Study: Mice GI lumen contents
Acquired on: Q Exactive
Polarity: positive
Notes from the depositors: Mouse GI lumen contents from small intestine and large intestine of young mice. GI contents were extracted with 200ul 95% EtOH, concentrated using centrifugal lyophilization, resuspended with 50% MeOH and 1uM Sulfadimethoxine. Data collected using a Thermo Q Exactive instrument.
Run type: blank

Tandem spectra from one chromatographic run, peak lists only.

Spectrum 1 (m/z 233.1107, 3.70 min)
mz  abundance
60.0237  6
72.0379  6
73.0620  6
77.0721  7
88.9732  7
96.9218  17
105.0140  6
147.8420  7
151.0325  53
152.9471  9
197.0020  7
233.1104  100

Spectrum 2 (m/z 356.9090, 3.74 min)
mz  abundance
90.9766  100
220.9344  67
288.9218  29
298.0771  3

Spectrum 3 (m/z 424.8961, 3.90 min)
mz  abundance
56.9733  3
90.9766  100
163.0067  3
220.9344  57
221.9376  4
286.0730  4
288.9219  29
371.2036  4
406.4848  3

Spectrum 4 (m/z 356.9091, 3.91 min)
mz  abundance
80.9479  4
90.9766  100
220.9344  68
288.9216  28

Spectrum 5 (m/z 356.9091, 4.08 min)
mz  abundance
90.9766  100
220.9344  68
288.9214  28

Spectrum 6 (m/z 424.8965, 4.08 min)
mz  abundance
72.0809  4
82.9679  3
90.9766  100
113.9183  4
143.0217  4
176.1722  4
209.8569  4
220.9344  45
246.8022  4
275.0022  4
275.2435  4
287.7615  4
288.9214  40
315.3360  4
356.8555  4
393.3908  5

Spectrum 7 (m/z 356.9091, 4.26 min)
mz  abundance
90.9766  100
220.9344  72
280.0752  3
288.9215  24

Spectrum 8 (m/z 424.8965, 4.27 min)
mz  abundance
57.9351  4
81.0697  4
90.9766  100
151.0549  4
212.8169  4
220.9345  64
288.9211  30
337.7257  6
347.1222  5
401.0539  5
409.4490  5

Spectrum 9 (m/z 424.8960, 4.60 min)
mz  abundance
62.0351  4
64.9778  6
90.9766  100
113.0593  5
161.8582  5
165.1677  4
174.9238  5
193.8857  6
220.9342  64
221.9368  6
288.9214  34
294.1429  5
319.3199  6
327.2647  5
353.7690  5
363.2382  5
371.2706  6
410.3001  5
415.8990  6

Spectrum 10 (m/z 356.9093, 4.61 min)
mz  abundance
80.9478  3
90.9766  100
109.9210  3
220.9345  64
225.0872  3
251.0584  3
288.9219  22
299.2097  3
318.1787  4

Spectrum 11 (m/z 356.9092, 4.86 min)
mz  abundance
90.9766  100
212.0095  4
214.8461  3
220.1604  4
220.9344  66
221.9385  5
288.9220  24

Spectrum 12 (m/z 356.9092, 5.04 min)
mz  abundance
90.9766  100
93.8714  3
101.0183  4
117.0914  3
140.1732  3
192.1095  3
194.1120  4
220.9343  60
247.0270  4
266.9914  4
270.1238  5
288.9216  27
313.1338  4

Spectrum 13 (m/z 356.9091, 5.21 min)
mz  abundance
90.9766  100
220.9345  61
288.9218  27
338.1431  3
339.6876  4
339.7059  4

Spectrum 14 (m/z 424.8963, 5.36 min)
mz  abundance
64.9779  8
83.0763  5
90.9766  100
123.0198  6
202.1478  7
220.9345  55
288.9221  35
341.2857  6
385.9585  6

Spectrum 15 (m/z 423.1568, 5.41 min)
mz  abundance
65.9195  6
75.0137  5
82.9450  6
90.9766  100
119.8588  6
195.1226  8
215.8332  6
220.9344  59
288.9216  21
290.6862  6
359.3636  7
380.6914  6

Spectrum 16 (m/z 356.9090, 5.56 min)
mz  abundance
52.0381  4
79.0171  5
90.9766  100
133.1709  5
189.9969  5
212.0359  5
220.9342  55
270.2978  5
288.9220  23
294.8164  6

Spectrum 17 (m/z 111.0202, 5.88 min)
mz  abundance
58.0656  6
70.0654  4
72.9374  5
77.9989  55
78.9992  6
87.0040  100
88.0042  87
89.0020  40
96.0092  3
97.0094  11
98.0073  6

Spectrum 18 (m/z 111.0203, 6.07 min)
mz  abundance
58.0656  6
70.0655  4
72.9374  4
77.9989  31
78.9991  8
79.9967  3
87.0040  83
88.0042  100
89.0019  34
96.0093  3
97.0095  26
98.0072  7

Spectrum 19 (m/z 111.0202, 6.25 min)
mz  abundance
58.0655  6
70.0654  4
72.9374  3
77.9989  45
78.9992  11
79.9969  4
87.0040  74
88.0042  100
89.0019  36
90.9476  4
97.0095  24
98.0072  12

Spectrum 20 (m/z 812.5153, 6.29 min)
mz  abundance
50.0360  3
57.0704  3
67.0545  3
81.0698  4
86.0965  13
124.9376  19
125.0000  4
139.9485  4
142.9486  4
146.9819  12
167.9797  45
176.9931  6
184.0735  100
185.0769  9
185.9901  20
230.8454  4
329.2419  7
349.2126  7
392.9166  4
397.1045  4
405.3586  5
463.2231  6
546.0991  4
704.4775  5
786.2208  4

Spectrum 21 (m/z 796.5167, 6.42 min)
mz  abundance
57.0703  3
80.0531  4
86.0964  38
95.0853  3
120.9663  13
124.9999  4
146.9819  7
162.9557  13
164.0084  6
168.1930  3
184.0735  100
185.0771  5
190.7866  3
281.0136  3
321.3373  3
469.7033  4
616.4307  3
733.2868  4

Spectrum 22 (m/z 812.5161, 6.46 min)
mz  abundance
57.0702  4
81.0700  5
86.0965  18
95.0854  4
124.9377  19
125.0002  5
142.9483  5
146.9818  7
167.9797  53
176.9921  9
184.0735  100
185.0276  5
185.0768  13
185.9903  11
226.0212  5
239.8112  3
280.3371  5
343.2688  4
347.2160  4
349.2100  5
402.1164  4
567.2278  4
573.6025  3
587.0016  4
616.9161  4
715.3041  4
770.2128  4
780.6459  4

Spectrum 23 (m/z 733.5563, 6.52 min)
mz  abundance
86.0965  12
124.9998  5
184.0735  100
185.0768  13

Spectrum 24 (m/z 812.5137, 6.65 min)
mz  abundance
81.0699  3
86.0964  18
91.0540  4
120.9662  4
124.9376  6
124.9999  7
146.9819  9
164.0078  3
167.9798  17
184.0735  100
185.0767  16
185.9903  4
186.0779  9

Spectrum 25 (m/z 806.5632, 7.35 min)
mz  abundance
86.0964  25
124.9999  6
146.9819  24
184.0735  100
185.0771  3

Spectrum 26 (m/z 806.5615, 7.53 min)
mz  abundance
60.0812  4
71.0731  4
81.0699  4
86.0964  31
87.0999  3
125.0000  7
146.9818  34
184.0734  100
185.0769  3
726.3814  3

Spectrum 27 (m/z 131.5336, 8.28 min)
mz  abundance
62.9294  5
78.9991  11
79.9968  6
88.0042  100
89.0019  44
97.0095  18
98.0072  8
100.0139  3
115.9641  26
116.9718  3
117.9595  11

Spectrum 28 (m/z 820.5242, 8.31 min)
mz  abundance
71.0732  9
81.0700  4
85.1011  3
86.0964  100
87.0997  4
95.0854  4
146.9820  8
162.9556  57
184.0734  25

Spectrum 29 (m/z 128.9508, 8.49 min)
mz  abundance
77.0012  4
77.9988  62
86.0064  7
87.0040  100
111.9683  6
113.9637  76

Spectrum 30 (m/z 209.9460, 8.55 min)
mz  abundance
64.0161  24
84.9597  100
85.9631  16
86.9557  13
86.9640  10
88.9525  12
102.9702  9
118.0350  9
125.9864  33
126.9834  5
126.9897  17
127.9826  6
128.0195  25
131.1585  4
139.1227  5
143.9967  13
144.9826  5
145.0004  8
146.0300  54
147.0309  5
157.8089  4
168.0767  15

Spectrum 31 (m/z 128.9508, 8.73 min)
mz  abundance
68.9824  7
71.9296  5
77.0012  5
77.9989  60
78.9971  7
82.0138  14
82.0651  4
84.0444  35
86.0063  6
86.9639  4
87.0040  100
87.9557  4
88.9525  33
88.9900  4
89.9397  7
96.0092  5
97.0075  16
100.0243  19
101.0251  6
102.0219  4
105.0033  12
107.9503  8
110.0087  5
111.9682  6
112.0062  4
113.9637  63
118.0347  7
120.0236  4
